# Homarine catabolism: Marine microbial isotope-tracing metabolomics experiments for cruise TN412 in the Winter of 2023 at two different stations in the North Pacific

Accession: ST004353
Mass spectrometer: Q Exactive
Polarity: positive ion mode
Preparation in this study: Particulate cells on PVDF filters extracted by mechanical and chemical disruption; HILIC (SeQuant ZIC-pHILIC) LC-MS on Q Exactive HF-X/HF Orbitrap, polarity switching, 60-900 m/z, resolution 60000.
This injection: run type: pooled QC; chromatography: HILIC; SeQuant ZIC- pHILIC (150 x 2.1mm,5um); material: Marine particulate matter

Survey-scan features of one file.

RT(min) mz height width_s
7.52 111.056 3.9e5 8
7.52 204.124 3.9e5 5
7.52 216.124 3.8e5 3
7.52 142.098 3.8e5 5
7.52 197.104 3.8e5 5
7.52 192.124 3.7e5 5
7.52 153.114 3.7e5 5
7.52 134.071 3.7e5 5
7.52 164.082 3.7e5 4
7.52 176.093 3.7e5 7
7.52 205.109 3.5e5 6
7.52 232.120 3.5e5 8
7.52 153.077 3.5e5 5
7.52 125.038 3.5e5 9
7.52 188.093 3.5e5 4
7.52 178.098 3.4e5 5
7.52 234.135 3.3e5 5
7.52 182.104 3.3e5 3
7.52 195.124 3.3e5 5
7.52 152.093 3.3e5 5
7.52 184.108 3.2e5 5
7.52 161.082 3.2e5 8
7.52 285.145 3.1e5 21
7.52 103.087 3.1e5 4
7.52 222.135 3.0e5 3
7.52 87.056 3.0e5 4
7.52 209.103 3.0e5 5
7.52 180.113 2.9e5 4
7.52 189.114 2.9e5 4
7.52 182.093 2.9e5 5
7.52 99.092 2.8e5 5
7.52 218.104 2.7e5 9
7.52 187.098 2.7e5 5
7.52 205.120 2.7e5 3
7.52 233.115 2.5e5 6
7.52 166.109 2.5e5 3
7.52 195.088 2.4e5 8
7.52 129.066 2.4e5 7
7.52 144.077 2.4e5 5
7.52 143.082 2.4e5 3
